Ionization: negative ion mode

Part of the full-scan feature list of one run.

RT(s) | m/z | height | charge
681 | 145.894 | 1.4e1 | -
681 | 206.868 | 1.0e1 | -
681 | 299.791 | 8.3e0 | -
682 | 342.848 | 2.4e1 | -
682 | 324.750 | 1.3e1 | -
682 | 530.700 | 1.2e1 | -
683 | 258.815 | 2.1e1 | -
685 | 492.689 | 1.2e1 | -
686 | 318.751 | 2.0e1 | -
686 | 184.887 | 1.1e1 | -
687 | 176.855 | 2.6e1 | -
687 | 320.751 | 2.5e1 | -
687 | 104.926 | 1.5e1 | -
688 | 136.892 | 1.2e1 | -
689 | 148.898 | 2.3e1 | -
689 | 322.747 | 2.1e1 | -
689 | 308.773 | 1.8e1 | -
689 | 188.882 | 1.2e1 | -
690 | 340.846 | 3.1e1 | -
690 | 137.002 | 1.7e1 | -
690 | 178.841 | 1.6e1 | -
690 | 199.846 | 1.5e1 | -
690 | 112.981 | 1.4e1 | -
690 | 261.806 | 1.3e1 | -
690 | 192.922 | 9.1e0 | -
690 | 142.935 | 8.1e0 | -
691 | 270.856 | 3.0e1 | -
691 | 418.785 | 2.2e1 | -
691 | 318.742 | 1.8e1 | -
691 | 187.882 | 1.5e1 | -
691 | 186.884 | 1.4e1 | -
691 | 296.783 | 1.2e1 | -
691 | 416.771 | 1.1e1 | -
691 | 189.887 | 7.5e0 | -
691 | 208.866 | 6.8e0 | -
693 | 190.884 | 1.7e1 | -
693 | 319.746 | 1.5e1 | -
693 | 184.885 | 1.3e1 | -
694 | 337.197 | 1.5e1 | -
694 | 346.830 | 1.5e1 | -
694 | 192.883 | 1.4e1 | -
694 | 126.904 | 9.1e0 | -
695 | 306.773 | 2.1e1 | -
695 | 194.913 | 1.0e1 | -
695 | 104.924 | 9.1e0 | -
696 | 250.852 | 1.3e1 | -
697 | 206.874 | 1.4e1 | -
697 | 163.884 | 1.2e1 | -
698 | 259.813 | 1.3e1 | -
699 | 246.853 | 7.1e0 | -
700 | 321.737 | 1.2e1 | -
700 | 199.843 | 1.1e1 | -
700 | 533.702 | 9.1e0 | -
701 | 270.852 | 2.6e1 | -
701 | 429.791 | 2.5e1 | -
701 | 262.813 | 2.1e1 | -
701 | 337.193 | 1.8e1 | -
701 | 206.868 | 1.4e1 | -
702 | 114.931 | 1.4e1 | -
702 | 564.701 | 1.3e1 | -
702 | 316.739 | 1.2e1 | -
702 | 101.926 | 8.2e0 | -
703 | 140.895 | 2.5e1 | -
703 | 202.887 | 1.9e1 | -
703 | 126.900 | 1.3e1 | -
703 | 216.823 | 1.3e1 | -
704 | 531.698 | 2.4e1 | -
704 | 101.964 | 9.1e0 | -
705 | 401.797 | 1.8e1 | -
705 | 218.829 | 1.7e1 | -
706 | 559.651 | 8.1e0 | -
707 | 653.627 | 8.1e0 | -
708 | 184.887 | 1.2e1 | -
709 | 308.772 | 1.9e1 | -
709 | 175.866 | 1.1e1 | -
709 | 266.139 | 1.1e1 | -
710 | 142.887 | 2.4e1 | -
710 | 490.769 | 1.5e1 | -
710 | 430.796 | 1.4e1 | -
710 | 346.832 | 1.2e1 | -
711 | 190.883 | 1.9e1 | -
711 | 305.773 | 1.7e1 | -
711 | 264.809 | 1.5e1 | -
711 | 316.865 | 1.4e1 | -
711 | 568.700 | 1.1e1 | -
711 | 444.709 | 1.1e1 | -
711 | 532.695 | 9.1e0 | -
712 | 642.646 | 9.1e0 | -
714 | 259.817 | 1.6e1 | -
714 | 101.927 | 1.5e1 | -
714 | 136.892 | 1.1e1 | -
715 | 529.703 | 2.1e1 | -
715 | 220.821 | 1.3e1 | -
715 | 129.930 | 1.1e1 | -
715 | 175.858 | 9.4e0 | -
715 | 488.674 | 7.1e0 | -
716 | 304.780 | 2.2e1 | -
716 | 260.812 | 2.0e1 | -
716 | 188.881 | 1.7e1 | -
716 | 137.005 | 1.3e1 | -
716 | 114.935 | 1.3e1 | -
716 | 296.859 | 8.3e0 | -
717 | 144.917 | 1.5e1 | -
717 | 237.870 | 8.1e0 | -
717 | 169.871 | 6.1e0 | -
718 | 140.896 | 2.2e1 | -
718 | 145.893 | 1.7e1 | -
718 | 401.802 | 1.4e1 | -
719 | 240.859 | 2.2e1 | -
719 | 390.787 | 1.1e1 | -
720 | 301.784 | 1.2e1 | -
721 | 104.929 | 1.2e1 | -
721 | 120.893 | 6.1e0 | -
722 | 176.850 | 2.7e1 | -
722 | 429.784 | 2.1e1 | -
722 | 322.744 | 2.0e1 | -
722 | 290.781 | 8.1e0 | -
723 | 118.923 | 1.8e1 | -
724 | 457.783 | 1.5e1 | -
724 | 101.928 | 1.1e1 | -
725 | 240.863 | 1.8e1 | -
725 | 143.897 | 1.6e1 | -
725 | 136.887 | 1.4e1 | -
725 | 305.779 | 9.1e0 | -
725 | 379.782 | 8.3e0 | -
725 | 252.851 | 8.2e0 | -
726 | 342.850 | 1.8e1 | -
726 | 531.705 | 1.5e1 | -
726 | 527.695 | 1.2e1 | -
727 | 265.141 | 1.6e1 | -
727 | 114.931 | 1.1e1 | -
729 | 129.928 | 9.1e0 | -
730 | 314.757 | 1.2e1 | -
731 | 270.855 | 2.6e1 | -
731 | 318.742 | 1.9e1 | -
731 | 118.926 | 1.7e1 | -
732 | 258.819 | 1.7e1 | -
732 | 304.784 | 1.5e1 | -
732 | 137.003 | 1.5e1 | -
732 | 144.921 | 1.3e1 | -
732 | 316.861 | 1.2e1 | -
733 | 488.771 | 2.2e1 | -
733 | 568.691 | 1.1e1 | -
733 | 101.963 | 1.0e1 | -
733 | 190.850 | 6.1e0 | -
734 | 238.860 | 1.1e1 | -
734 | 478.706 | 6.1e0 | -
735 | 114.933 | 2.8e1 | -
735 | 261.815 | 1.6e1 | -
735 | 189.845 | 1.6e1 | -
736 | 562.711 | 9.8e0 | -
738 | 140.895 | 1.9e1 | -
739 | 401.795 | 1.4e1 | -
739 | 187.884 | 9.1e0 | -
740 | 188.883 | 1.3e1 | -
740 | 516.708 | 6.1e0 | -
741 | 262.810 | 2.5e1 | -
741 | 126.901 | 1.3e1 | -
741 | 300.778 | 9.4e0 | -
741 | 332.828 | 6.1e0 | -
742 | 485.267 | 1.9e1 | -
742 | 476.712 | 5.1e0 | -
743 | 418.785 | 2.4e1 | -
743 | 112.983 | 1.2e1 | -
744 | 565.684 | 9.1e0 | -
745 | 202.886 | 1.8e1 | -
745 | 101.930 | 1.7e1 | -
745 | 104.927 | 1.7e1 | -
745 | 533.719 | 1.3e1 | -
745 | 483.695 | 8.1e0 | -
746 | 529.708 | 1.7e1 | -
746 | 206.868 | 1.4e1 | -
746 | 430.779 | 1.4e1 | -
746 | 201.886 | 1.3e1 | -
746 | 187.887 | 1.2e1 | -
747 | 342.846 | 2.9e1 | -
747 | 258.818 | 1.6e1 | -
747 | 390.791 | 1.1e1 | -
748 | 176.854 | 2.8e1 | -
748 | 136.890 | 1.5e1 | -
748 | 215.855 | 6.1e0 | -
749 | 112.980 | 1.5e1 | -
750 | 590.618 | 9.2e0 | -
751 | 118.923 | 1.9e1 | -
751 | 208.864 | 1.1e1 | -
751 | 271.860 | 1.1e1 | -
752 | 189.844 | 1.2e1 | -
753 | 270.859 | 2.6e1 | -
753 | 145.899 | 1.3e1 | -
753 | 238.857 | 9.4e0 | -
754 | 303.770 | 8.7e0 | -
754 | 163.895 | 7.1e0 | -
755 | 312.847 | 4.7e0 | -
756 | 144.887 | 2.6e1 | -
756 | 137.005 | 1.6e1 | -
756 | 492.691 | 8.1e0 | -
757 | 442.702 | 8.1e0 | -
758 | 529.720 | 1.2e1 | -
758 | 261.807 | 1.2e1 | -
758 | 527.694 | 9.3e0 | -
758 | 142.897 | 9.1e0 | -
758 | 118.892 | 6.9e0 | -
759 | 144.918 | 1.9e1 | -
759 | 544.604 | 5.2e0 | -
760 | 145.893 | 1.4e1 | -
761 | 140.894 | 2.0e1 | -
761 | 142.878 | 1.3e1 | -
761 | 316.740 | 1.2e1 | -
762 | 318.750 | 1.4e1 | -
762 | 240.862 | 1.4e1 | -
762 | 222.813 | 7.1e0 | -
763 | 256.825 | 2.2e1 | -
763 | 316.861 | 1.0e1 | -
763 | 265.137 | 7.7e0 | -
764 | 173.885 | 1.1e1 | -
765 | 311.163 | 2.4e1 | -
765 | 564.724 | 7.1e0 | -
765 | 698.524 | 5.6e0 | -
766 | 178.844 | 1.9e1 | -
766 | 244.855 | 5.1e0 | -
767 | 344.847 | 2.4e1 | -
767 | 118.925 | 1.5e1 | -
767 | 298.855 | 1.1e1 | -
768 | 114.931 | 2.2e1 | -
768 | 146.921 | 1.8e1 | -
768 | 316.748 | 1.5e1 | -
768 | 136.890 | 1.3e1 | -
768 | 494.731 | 1.1e1 | -
768 | 138.883 | 7.1e0 | -
768 | 268.863 | 4.1e0 | -
769 | 320.746 | 2.5e1 | -
769 | 344.842 | 2.4e1 | -
769 | 601.636 | 4.5e0 | -
770 | 146.890 | 3.1e1 | -
770 | 258.821 | 1.2e1 | -
770 | 590.637 | 1.1e1 | -
772 | 262.809 | 2.2e1 | -
772 | 143.892 | 1.9e1 | -
772 | 189.881 | 9.1e0 | -
773 | 136.886 | 1.8e1 | -
773 | 531.702 | 1.4e1 | -
774 | 118.923 | 2.3e1 | -
774 | 260.808 | 2.0e1 | -
774 | 319.752 | 1.5e1 | -
774 | 127.923 | 1.1e1 | -
774 | 129.930 | 1.0e1 | -
774 | 113.925 | 7.6e0 | -
774 | 101.967 | 6.1e0 | -
775 | 270.856 | 2.6e1 | -
775 | 488.773 | 1.6e1 | -
775 | 190.876 | 1.5e1 | -
775 | 362.725 | 6.1e0 | -
775 | 224.816 | 6.1e0 | -
776 | 342.846 | 2.9e1 | -
776 | 311.158 | 2.4e1 | -
776 | 101.931 | 1.6e1 | -
776 | 418.784 | 1.6e1 | -
776 | 220.822 | 1.4e1 | -
776 | 316.742 | 1.3e1 | -
776 | 314.850 | 8.1e0 | -
776 | 299.247 | 8.1e0 | -
776 | 188.881 | 7.3e0 | -
777 | 146.895 | 3.1e1 | -
777 | 187.885 | 7.1e0 | -
779 | 176.850 | 3.1e1 | -
779 | 429.797 | 2.4e1 | -
779 | 148.899 | 1.6e1 | -
779 | 357.152 | 9.1e0 | -
779 | 264.153 | 7.1e0 | -
779 | 482.674 | 5.1e0 | -
780 | 390.794 | 1.0e1 | -
780 | 263.811 | 6.1e0 | -
781 | 143.896 | 1.7e1 | -
781 | 102.963 | 7.1e0 | -
782 | 112.980 | 1.3e1 | -
782 | 457.784 | 1.2e1 | -
782 | 250.860 | 1.1e1 | -
782 | 588.612 | 5.1e0 | -
783 | 566.671 | 1.2e1 | -
784 | 126.900 | 1.2e1 | -
784 | 206.867 | 1.0e1 | -
784 | 252.853 | 1.0e1 | -
784 | 444.711 | 8.3e0 | -
785 | 259.816 | 1.2e1 | -
785 | 475.790 | 8.1e0 | -
785 | 222.824 | 7.1e0 | -
786 | 140.895 | 1.9e1 | -
786 | 137.004 | 1.4e1 | -
787 | 176.854 | 2.4e1 | -
787 | 240.859 | 1.9e1 | -
787 | 201.885 | 1.8e1 | -
787 | 134.891 | 1.7e1 | -
787 | 264.806 | 1.5e1 | -
787 | 318.752 | 1.2e1 | -
787 | 102.963 | 7.1e0 | -
787 | 559.637 | 6.1e0 | -
787 | 473.707 | 6.1e0 | -
788 | 344.839 | 2.5e1 | -
788 | 531.704 | 1.4e1 | -
788 | 101.965 | 1.3e1 | -
788 | 216.848 | 1.1e1 | -
788 | 305.780 | 9.3e0 | -
789 | 562.703 | 8.6e0 | -
790 | 429.789 | 2.5e1 | -
791 | 636.696 | 7.1e0 | -
792 | 202.886 | 1.8e1 | -
792 | 198.887 | 9.7e0 | -
793 | 342.853 | 3.4e1 | -
793 | 518.942 | 1.8e1 | -
793 | 125.925 | 1.0e1 | -
794 | 529.693 | 1.5e1 | -
794 | 186.882 | 6.6e0 | -
794 | 444.715 | 6.1e0 | -
794 | 638.126 | 6.1e0 | -
795 | 136.891 | 1.5e1 | -
795 | 114.929 | 1.2e1 | -
795 | 891.351 | 4.1e0 | -
796 | 144.892 | 1.9e1 | -
796 | 256.824 | 1.6e1 | -
797 | 148.895 | 1.3e1 | -
797 | 145.898 | 9.6e0 | -
798 | 220.821 | 1.2e1 | -
798 | 330.825 | 7.1e0 | -
799 | 140.897 | 1.5e1 | -
800 | 127.926 | 1.1e1 | -
800 | 592.616 | 7.1e0 | -
801 | 145.894 | 1.2e1 | -
802 | 202.888 | 1.8e1 | -
802 | 118.897 | 8.1e0 | -
802 | 653.649 | 5.1e0 | -
803 | 176.852 | 3.2e1 | -
803 | 146.919 | 1.7e1 | -
804 | 344.846 | 2.5e1 | -
804 | 189.847 | 1.3e1 | -
805 | 158.892 | 3.1e1 | -
805 | 120.894 | 7.1e0 | -
807 | 201.887 | 1.1e1 | -
807 | 300.862 | 7.1e0 | -
807 | 191.840 | 5.1e0 | -
808 | 429.782 | 2.0e1 | -
808 | 137.008 | 1.2e1 | -
808 | 265.136 | 1.0e1 | -
809 | 340.848 | 3.0e1 | -
809 | 311.160 | 2.0e1 | -
810 | 342.848 | 2.8e1 | -
810 | 142.888 | 2.1e1 | -
810 | 140.892 | 1.6e1 | -
810 | 314.753 | 9.1e0 | -
811 | 145.898 | 1.3e1 | -
811 | 319.761 | 1.3e1 | -
811 | 316.745 | 1.2e1 | -
811 | 527.724 | 1.1e1 | -
812 | 158.886 | 3.2e1 | -
813 | 198.895 | 1.5e1 | -
813 | 138.887 | 1.2e1 | -
814 | 146.893 | 2.7e1 | -
814 | 134.890 | 2.2e1 | -
814 | 118.920 | 1.8e1 | -
814 | 143.893 | 1.8e1 | -
814 | 264.810 | 1.4e1 | -
814 | 218.829 | 1.3e1 | -
814 | 175.863 | 1.2e1 | -
814 | 259.813 | 1.2e1 | -
814 | 478.734 | 9.0e0 | -
816 | 368.768 | 1.1e1 | -
817 | 137.007 | 1.2e1 | -
818 | 118.926 | 2.3e1 | -
818 | 270.861 | 1.8e1 | -
818 | 302.780 | 1.1e1 | -
818 | 118.892 | 9.1e0 | -
818 | 247.809 | 8.1e0 | -
819 | 166.871 | 8.1e0 | -
819 | 356.747 | 7.1e0 | -
820 | 102.962 | 1.1e1 | -
820 | 506.688 | 8.1e0 | -
821 | 261.806 | 1.4e1 | -
821 | 529.701 | 1.3e1 | -
821 | 201.889 | 1.3e1 | -
821 | 531.698 | 9.8e0 | -
822 | 199.844 | 1.9e1 | -
822 | 190.887 | 1.9e1 | -
822 | 101.932 | 1.7e1 | -
822 | 258.815 | 1.5e1 | -
823 | 202.893 | 1.9e1 | -
823 | 296.858 | 1.3e1 | -
823 | 318.747 | 1.2e1 | -
823 | 224.823 | 9.1e0 | -
824 | 146.890 | 2.0e1 | -
824 | 496.723 | 6.1e0 | -
825 | 118.922 | 2.5e1 | -
825 | 144.919 | 1.9e1 | -
825 | 145.894 | 1.3e1 | -
825 | 188.882 | 8.1e0 | -
825 | 108.897 | 5.1e0 | -
826 | 488.775 | 1.1e1 | -
826 | 190.847 | 9.1e0 | -
826 | 312.774 | 6.1e0 | -
826 | 701.554 | 6.1e0 | -
827 | 136.888 | 2.2e1 | -
827 | 178.843 | 1.7e1 | -
